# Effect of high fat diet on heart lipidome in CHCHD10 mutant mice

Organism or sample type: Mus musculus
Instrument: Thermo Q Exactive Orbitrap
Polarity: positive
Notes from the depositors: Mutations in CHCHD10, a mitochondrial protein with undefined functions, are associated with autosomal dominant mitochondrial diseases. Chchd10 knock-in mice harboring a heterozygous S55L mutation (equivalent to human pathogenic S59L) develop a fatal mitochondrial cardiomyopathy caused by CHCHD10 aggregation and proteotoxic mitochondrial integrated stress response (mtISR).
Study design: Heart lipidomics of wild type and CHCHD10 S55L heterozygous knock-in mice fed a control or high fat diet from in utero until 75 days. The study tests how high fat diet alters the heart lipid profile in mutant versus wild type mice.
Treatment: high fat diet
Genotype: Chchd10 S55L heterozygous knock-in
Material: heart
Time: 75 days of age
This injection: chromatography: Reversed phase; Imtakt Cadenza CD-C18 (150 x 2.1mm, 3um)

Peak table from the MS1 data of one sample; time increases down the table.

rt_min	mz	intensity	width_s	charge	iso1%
22.49	706.6330	2.5e5	6	-	-
22.49	1016.8029	2.1e5	12	-	-
22.51	737.7481	1.3e6	7	1	53
22.51	723.7321	1.2e6	7	1	52
22.51	663.6466	7.1e5	11	1	34
22.51	680.6651	7.0e5	7	1	52
22.51	627.5349	6.4e5	11	-	-
22.51	600.6056	4.2e5	7	-	-
22.51	660.9522	4.1e5	66	-	-
22.51	917.7113	3.9e5	13	-	-
22.51	515.4249	3.0e5	12	-	-
22.51	734.5693	2.9e5	38	-	-
22.51	783.5725	2.7e5	28	-	-
22.51	536.1645	2.6e5	6	-	-
22.51	646.6121	2.5e5	13	-	-
22.51	823.7156	2.4e5	7	-	-
22.51	633.5310	2.4e5	12	-	-
22.51	282.2789	2.3e5	51	-	-
22.51	778.7996	2.2e5	7	-	-
22.51	385.2732	2.1e5	12	-	-
22.52	608.6697	3.7e6	8	1	35
22.52	700.6238	1.3e6	8	1	57
22.52	644.6341	9.4e5	13	-	-
22.52	687.5524	6.2e5	5	-	-
22.52	853.7277	5.7e5	17	-	-
22.52	680.6169	5.3e5	15	-	-
22.52	713.5693	4.2e5	7	-	-
22.52	870.7278	3.6e5	19	1	71
22.52	673.5170	3.4e5	6	1	65
22.52	740.5220	3.0e5	6	-	-
22.52	990.7869	2.6e5	6	-	-
22.52	564.4287	2.6e5	38	-	-
22.52	1075.8413	2.5e5	6	-	-
22.52	840.7269	2.4e5	11	1	80
22.54	647.4594	4.9e6	7	1	47
22.54	659.5948	1.5e6	12	1	46
22.54	778.6901	1.3e6	6	1	43
22.54	752.6742	1.3e6	6	1	44
22.54	792.7048	9.7e5	9	1	52
22.54	766.6904	9.2e5	7	1	56
22.54	676.6229	9.0e5	8	1	26
22.54	383.3151	6.5e5	9	-	-
22.54	764.6769	5.6e5	7	1	46
22.54	738.6583	5.6e5	7	-	-
22.54	724.6456	5.2e5	6	-	-
22.54	720.6865	5.1e5	9	1	45
22.54	750.6600	4.6e5	10	1	53
22.54	695.0110	2.9e5	45	-	-
22.54	411.3981	2.6e5	6	-	-
22.54	361.2733	2.4e5	7	-	-
22.54	961.8242	2.0e5	14	-	-
22.56	573.4874	4.8e6	10	1	44
22.56	798.6417	3.5e6	14	1	59
22.56	409.3306	1.2e6	7	1	31
22.56	547.4721	9.4e5	10	1	54
22.56	391.2838	8.9e5	197	-	-
22.56	916.7063	4.6e5	19	-	-
22.56	1006.7828	4.4e5	9	1	68
22.56	781.6121	3.0e5	7	-	-
22.56	759.2201	2.1e5	7	-	-
22.58	858.7184	1.0e6	12	1	65
22.58	882.7174	6.3e5	8	1	51
22.58	806.5698	4.9e5	36	1	59
22.58	895.7389	4.1e5	23	-	-
22.58	908.7362	3.2e5	18	-	-
22.58	759.5726	3.1e5	40	-	-
22.58	1078.8192	2.5e5	14	-	-
22.58	1032.8042	2.5e5	13	-	-
22.60	788.6147	3.8e6	10	1	47
22.60	786.6001	2.7e6	42	1	51
22.60	787.6655	2.4e6	20	-	-
22.60	813.6861	2.0e6	8	-	-
22.60	850.4986	1.5e6	13	-	-
22.60	832.7034	1.3e6	9	1	66
22.60	801.6861	1.2e6	9	1	42
22.60	1169.7396	1.0e6	9	1	76
22.60	811.6023	1.0e6	42	1	56
22.60	1054.2956	9.8e5	8	1	79
22.60	768.5526	9.4e5	23	1	61
22.60	851.4807	9.4e5	9	1	61
22.60	817.7103	6.9e5	12	-	-
22.60	621.6297	6.6e5	13	-	-
22.60	869.7222	6.1e5	19	-	-
22.60	759.6334	5.9e5	21	-	-
22.60	1187.7496	4.8e5	10	1	58
22.60	811.6638	3.7e5	12	-	-
22.60	744.5544	3.5e5	15	-	-
22.60	570.4567	3.0e5	8	-	-
22.60	752.5593	2.5e5	15	-	-
22.60	746.5653	2.4e5	18	-	-
22.62	694.6335	3.1e6	12	1	51
22.62	337.2733	2.6e6	21	1	26
22.62	833.4716	2.3e6	12	1	53
22.62	617.5126	2.2e6	12	1	50
22.62	907.7776	8.5e5	22	-	-
22.62	754.6510	6.3e5	9	1	57
22.62	800.6479	6.1e5	12	-	-
22.62	880.7555	5.1e5	27	-	-
22.62	728.6525	4.0e5	8	-	-
22.62	367.3204	3.7e5	9	-	-
22.62	930.7236	3.3e5	25	1	63
22.62	407.3152	2.0e5	5	-	-
22.64	781.4580	2.9e6	8	1	42
22.64	599.4633	1.3e6	6	1	52
22.64	782.6846	9.8e5	14	1	56
22.64	1034.8141	7.5e5	9	1	54
22.64	690.6745	3.5e5	10	-	-
22.64	572.5247	3.4e5	28	-	-
22.64	900.7392	3.2e5	8	1	84
22.64	659.5607	2.1e5	8	-	-
22.64	523.4724	2.0e5	16	-	-
22.64	735.4961	1.8e5	8	-	-
22.66	815.7008	2.1e6	9	-	-
22.66	633.5809	1.6e6	9	1	41
22.66	808.7023	1.5e6	16	1	62
22.66	370.4040	1.2e6	9	1	23
22.66	372.3187	1.0e6	196	-	-
22.66	874.7217	1.0e6	14	1	57
22.66	784.6403	1.0e6	9	1	60
22.66	676.6584	8.3e5	12	1	43
22.66	526.4309	3.5e5	94	-	-
22.66	896.7410	2.9e5	17	-	-
22.66	610.5392	2.7e5	10	-	-
22.66	700.5723	2.4e5	5	-	-
22.66	605.5833	2.3e5	14	-	-
22.68	607.5648	4.3e6	9	1	44
22.68	649.5181	4.0e6	32	-	-
22.68	341.3046	1.9e6	12	1	21
22.68	634.5409	1.5e6	17	1	41
22.68	369.3358	5.3e5	8	-	-
22.68	1014.7864	3.6e5	6	-	-
22.68	798.6803	3.2e5	27	1	51
22.68	762.5975	2.4e5	19	-	-
22.70	620.7063	2.6e6	8	1	44
22.70	720.6495	8.8e5	7	1	62
22.70	702.6374	6.5e5	8	1	49
22.70	658.6474	4.8e5	10	1	45
22.70	578.5873	1.9e5	6	-	-
22.72	565.5536	1.0e6	9	1	42
22.72	591.5710	8.4e5	9	1	42
22.72	682.6699	7.3e5	9	1	59
22.72	587.5045	7.0e5	10	1	42
22.72	712.6813	6.9e5	10	1	59
22.72	583.5671	6.5e5	8	-	-
22.72	584.5700	5.0e5	8	-	-
22.72	639.6487	4.7e5	8	-	-
22.72	829.7214	4.2e5	28	-	-
22.72	748.7900	2.6e5	8	-	-
22.72	941.7950	2.5e5	23	-	-
22.72	651.5903	2.4e5	7	-	-
22.72	864.8738	2.4e5	9	-	-
22.72	415.2109	2.2e5	19	-	-
22.72	340.2925	2.1e5	21	-	-
22.74	737.7484	1.7e6	8	1	47
22.74	751.7648	1.5e6	8	1	54
22.74	651.5342	1.3e6	19	1	52
22.74	694.6815	1.1e6	8	1	42
22.74	855.7429	1.1e6	15	-	-
22.74	609.5814	1.0e6	9	1	36
22.74	708.6970	1.0e6	8	1	44
22.74	608.6325	8.6e5	8	1	49
22.74	723.7319	7.6e5	8	1	43
22.74	913.7669	6.5e5	20	-	-
22.74	614.6232	5.9e5	7	-	-
22.74	614.4819	2.5e5	22	-	-
22.74	742.6154	2.4e5	20	-	-
22.74	714.5865	2.2e5	22	-	-
22.74	960.8194	2.1e5	26	-	-
22.74	971.8462	1.8e5	7	-	-
22.74	1015.7918	1.8e5	9	-	-
22.76	696.6133	4.4e6	9	1	47
22.76	670.5979	1.0e6	8	1	45
22.76	881.7582	8.6e5	20	1	71
22.76	661.6114	5.2e5	9	1	46
22.76	672.6261	4.9e5	6	1	36
22.76	678.6399	3.5e5	12	-	-
22.76	1042.8176	3.0e5	6	1	71
22.76	923.7695	2.8e5	14	-	-
22.76	570.5449	2.6e5	20	-	-
22.76	613.5183	2.5e5	8	-	-
22.76	290.2686	2.2e5	20	-	-
22.76	419.3152	2.2e5	10	-	-
22.78	722.6285	3.9e6	11	1	50
22.78	1032.8201	8.0e5	8	1	70
22.78	1128.3154	7.6e5	7	1	108
22.78	1058.8363	7.0e5	12	1	73
22.78	1010.8146	3.4e5	7	-	-
22.78	945.7429	3.1e5	20	-	-
22.78	626.6068	2.7e5	9	-	-
22.78	958.8035	2.6e5	15	1	73
22.78	830.7264	2.4e5	20	-	-
22.78	495.4051	2.2e5	6	-	-
22.78	865.8764	2.1e5	9	-	-
22.78	1018.8182	2.0e5	11	-	-
22.78	540.4470	1.9e5	16	-	-
22.80	872.7096	1.8e6	8	1	65
22.80	932.7889	1.7e6	21	1	68
22.80	786.6587	1.7e6	23	-	-
22.80	760.6441	1.5e6	23	1	56
22.80	796.7012	1.4e6	9	1	43
